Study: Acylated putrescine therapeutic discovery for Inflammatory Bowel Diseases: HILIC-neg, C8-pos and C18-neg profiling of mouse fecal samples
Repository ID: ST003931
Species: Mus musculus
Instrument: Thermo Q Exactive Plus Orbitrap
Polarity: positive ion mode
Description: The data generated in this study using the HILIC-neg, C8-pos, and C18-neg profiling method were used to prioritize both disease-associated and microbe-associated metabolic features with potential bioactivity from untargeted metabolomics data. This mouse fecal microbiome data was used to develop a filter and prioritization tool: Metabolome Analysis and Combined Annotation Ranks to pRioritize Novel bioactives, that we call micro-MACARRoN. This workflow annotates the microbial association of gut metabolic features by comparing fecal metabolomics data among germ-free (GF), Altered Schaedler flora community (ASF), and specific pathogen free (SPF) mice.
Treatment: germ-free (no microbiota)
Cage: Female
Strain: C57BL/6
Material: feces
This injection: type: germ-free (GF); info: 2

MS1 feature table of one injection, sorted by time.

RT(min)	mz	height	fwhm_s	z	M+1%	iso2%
6.48	393.334	4.9e5	5	1	33	-
6.48	474.431	2.9e5	4	-	-	-
6.48	732.662	3.1e5	4	1	62	-
6.49	753.065	7.9e5	10	2	48	-
6.49	659.482	6.2e5	4	-	-	-
6.49	644.470	5.2e5	7	3	117	-
6.49	797.090	2.8e5	9	-	-	-
6.49	759.673	5.6e5	4	1	75	19
6.49	590.428	4.8e5	7	-	-	-
6.49	397.379	3.9e5	4	-	-	-
6.49	590.675	3.2e5	2	-	-	-
6.49	766.708	3.2e5	3	-	-	-
6.49	690.601	3.2e5	6	1	58	-
6.49	537.071	3.1e5	5	-	-	-
6.49	538.424	2.3e5	4	-	-	-
6.49	226.217	2.3e5	4	-	-	-
6.50	396.395	1.3e6	4	1	23	-
6.50	723.601	1.2e6	4	1	48	15
6.50	446.400	8.6e5	6	1	38	-
6.50	621.630	5.0e5	6	1	45	-
6.50	718.632	4.6e5	5	-	-	-
6.50	383.400	3.5e5	3	-	-	-
6.50	422.294	3.3e5	4	-	-	-
6.50	436.416	3.2e5	3	-	-	-
6.50	411.431	3.2e5	5	1	45	-
6.50	268.264	2.6e5	3	-	-	-
6.50	616.122	2.3e5	2	-	-	-
6.50	496.377	7.3e5	4	1	46	-
6.50	630.130	5.5e5	7	-	-	-
6.50	574.410	5.3e5	7	-	-	-
6.50	437.447	2.8e5	4	-	-	-
6.51	659.147	6.7e5	5	-	-	-
6.51	522.396	2.6e5	9	-	-	-
6.51	398.374	2.3e5	4	-	-	-
6.51	752.564	1.1e6	7	-	-	-
6.51	303.304	3.9e5	5	-	-	-
6.51	774.576	3.9e5	4	-	-	-
6.51	645.139	3.4e5	6	-	-	-
6.51	683.154	3.2e5	5	-	-	-
6.51	355.368	3.0e5	4	-	-	-
6.52	507.720	4.8e5	1	3	79	-
6.52	778.633	3.5e5	14	-	-	-
6.52	282.279	2.6e5	6	-	-	-
6.52	579.669	3.1e5	2	-	-	-
6.52	781.221	2.3e5	4	-	-	-
6.52	593.599	2.9e5	6	-	-	-
6.52	645.473	2.6e5	3	-	-	-
6.52	766.881	2.4e5	7	-	-	-
6.53	579.418	2.6e5	4	-	-	-
6.53	810.584	2.4e5	5	2	69	-
6.53	413.378	8.3e5	3	-	-	-
6.53	448.416	6.6e5	3	1	34	-
6.53	629.795	4.8e5	6	-	-	-
6.53	546.737	3.0e5	5	-	-	-
6.54	453.371	4.5e5	6	1	44	-
6.54	737.530	3.7e5	7	-	-	-
6.54	646.433	2.6e5	3	-	-	-
6.54	435.325	2.5e5	4	-	-	-
6.54	706.398	2.3e5	3	-	-	-
6.54	295.300	4.8e5	3	-	-	-
6.54	724.683	3.5e5	3	1	44	-
6.54	766.545	3.4e5	3	-	-	-
6.54	426.307	3.2e5	4	-	-	-
6.54	669.147	2.2e5	5	-	-	-
6.55	615.455	5.6e5	4	-	-	-
6.55	615.789	3.0e5	7	3	62	-
6.55	557.906	2.4e5	6	-	-	-
6.55	795.670	1.2e6	3	1	47	14
6.55	418.389	1.1e6	4	1	32	-
6.55	654.136	4.7e5	7	-	-	-
6.55	444.385	4.6e5	3	-	-	-
6.55	406.380	3.8e5	4	-	-	-
6.55	630.464	3.4e5	5	-	-	-
6.55	414.382	3.3e5	3	-	-	-
6.55	891.650	3.3e5	9	2	69	-
6.55	751.871	3.2e5	6	3	112	-
6.55	471.300	2.9e5	3	-	-	-
6.55	443.389	2.8e5	6	-	-	-
6.55	654.471	2.6e5	5	-	-	-
6.56	425.303	1.0e6	4	-	-	-
6.56	600.445	4.5e5	7	-	-	-
6.56	668.812	4.3e5	5	-	-	-
6.56	428.352	4.1e5	4	1	35	-
6.56	870.138	3.5e5	3	-	-	-
6.56	546.400	3.4e5	8	-	-	-
6.56	712.414	3.3e5	4	-	-	-
6.56	601.114	3.0e5	5	-	-	-
6.56	683.487	3.1e5	7	3	71	-
6.56	568.913	2.6e5	2	-	-	-
6.57	971.753	8.9e5	3	1	69	22
6.57	615.120	4.8e5	6	-	-	-
6.57	600.779	4.2e5	7	-	-	-
6.57	639.795	3.1e5	3	-	-	-
6.57	557.656	2.4e5	7	-	-	-
6.57	922.748	9.6e5	5	1	60	-
6.57	653.802	4.7e5	6	-	-	-
6.57	668.478	3.8e5	9	-	-	-
6.57	546.650	2.5e5	5	-	-	-
6.57	571.763	2.3e5	7	-	-	-
6.58	737.195	3.4e5	5	-	-	-
6.58	869.636	2.6e5	5	-	-	-
6.59	323.295	8.5e5	5	-	-	-
6.59	601.387	7.1e5	5	-	-	-
6.59	639.461	5.4e5	5	-	-	-
6.59	799.499	4.4e5	5	-	-	-
6.59	737.865	2.4e5	6	-	-	-
6.59	599.447	2.2e5	5	-	-	-
6.59	585.769	4.1e5	7	3	103	-
6.60	281.248	4.0e5	3	1	21	-
6.60	340.321	8.3e5	4	1	23	-
6.60	722.855	3.5e5	6	3	84	-
6.60	263.237	3.4e5	5	-	-	-
6.60	449.340	2.3e5	8	1	33	-
6.60	427.358	1.1e6	5	1	25	-
6.60	639.126	4.1e5	7	-	-	-
6.60	708.514	3.3e5	3	-	-	-
6.60	602.391	2.9e5	5	-	-	-
6.60	345.277	2.9e5	4	1	27	-
6.60	570.439	2.5e5	5	-	-	-
6.60	324.298	2.3e5	3	-	-	-
6.61	798.496	7.4e5	5	-	-	-
6.61	624.785	4.1e5	7	3	63	-
6.61	707.845	3.7e5	6	1	37	-
6.61	722.520	3.3e5	6	-	-	-
6.61	535.392	2.3e5	3	-	-	-
6.62	411.326	7.8e5	4	1	31	-
6.62	595.100	4.1e5	7	3	88	-
6.62	609.776	3.3e5	8	1	37	-
6.62	847.623	3.0e5	9	2	82	-
6.62	471.382	2.3e5	4	1	41	-
6.63	395.368	8.4e5	5	-	-	-
6.63	410.318	6.5e5	8	-	-	-
6.63	693.169	5.2e5	6	3	88	-
6.63	433.308	3.5e5	4	-	-	-
6.63	934.748	2.5e5	4	1	85	-
6.63	610.446	2.5e5	6	-	-	-
6.63	595.770	2.4e5	6	-	-	-
6.64	449.282	2.3e5	4	-	-	-
6.64	708.179	4.6e5	7	-	-	-
6.64	678.494	4.5e5	7	3	124	-
6.64	571.094	3.7e5	7	3	94	-
6.64	450.358	8.2e5	10	-	-	-
6.64	593.461	7.8e5	4	-	-	-
6.64	810.496	3.8e5	5	-	-	-
6.64	610.110	3.6e5	8	-	-	-
6.64	825.610	3.6e5	6	2	86	-
6.64	613.387	3.5e5	4	1	36	-
6.64	477.370	3.4e5	9	1	31	-
6.64	409.312	3.3e5	9	-	-	-
6.64	396.371	2.8e5	5	-	-	-
6.64	457.272	2.6e5	8	1	32	-
6.65	556.419	3.2e5	7	-	-	-
6.65	580.760	2.6e5	9	-	-	-
6.67	803.597	4.1e5	9	-	-	-
6.67	679.163	3.8e5	6	-	-	-
6.67	429.373	1.3e6	5	1	33	-
6.67	556.753	2.8e5	9	-	-	-
6.67	717.511	2.4e5	6	-	-	-
6.68	702.500	2.3e5	7	-	-	-
6.68	663.818	5.8e5	7	-	-	-
6.68	451.355	5.2e5	5	-	-	-
6.68	385.347	4.9e5	4	1	29	-
6.68	541.743	3.2e5	8	3	83	-
6.68	664.487	3.2e5	8	-	-	-
6.68	638.422	3.1e5	4	-	-	-
6.69	527.068	5.1e5	10	-	-	-
6.70	781.584	1.0e6	10	2	90	-
6.70	649.143	5.4e5	7	-	-	-
6.70	583.173	2.7e5	4	-	-	-
6.71	381.334	2.7e5	4	1	26	-
6.71	350.342	9.1e5	5	1	29	-
6.71	634.802	5.7e5	8	-	-	-
6.71	664.153	5.3e5	8	-	-	-
6.71	804.099	3.5e5	9	-	-	-
6.71	702.835	2.7e5	5	-	-	-
6.71	594.180	2.2e5	5	-	-	-
6.72	649.478	6.1e5	7	3	63	-
6.72	687.825	2.4e5	8	3	117	-
6.73	527.402	5.1e5	10	3	52	-
6.73	634.468	5.7e5	7	1	26	-
6.73	673.149	3.5e5	7	-	-	-
6.73	302.938	2.2e5	31	-	-	-
6.73	393.316	1.1e6	4	1	29	-
6.73	581.438	2.4e5	8	-	-	-
6.74	756.877	3.0e5	6	-	-	-
6.74	771.552	2.5e5	6	-	-	-
6.75	673.484	3.2e5	7	3	64	-
6.75	742.537	2.7e5	6	-	-	-
6.75	450.431	1.0e6	4	1	31	-
6.75	580.435	6.5e5	4	-	-	-
6.75	591.418	6.0e5	16	1	45	-
6.75	598.434	3.6e5	4	-	-	-
6.75	635.136	3.0e5	7	-	-	-
6.75	756.543	2.7e5	6	-	-	-
6.75	572.167	2.6e5	6	-	-	-
6.76	619.792	5.7e5	8	3	97	-
6.76	658.474	4.0e5	7	3	97	-
6.76	741.867	3.2e5	7	-	-	-
6.76	561.160	2.8e5	5	-	-	-
6.76	898.657	2.8e5	7	-	-	-
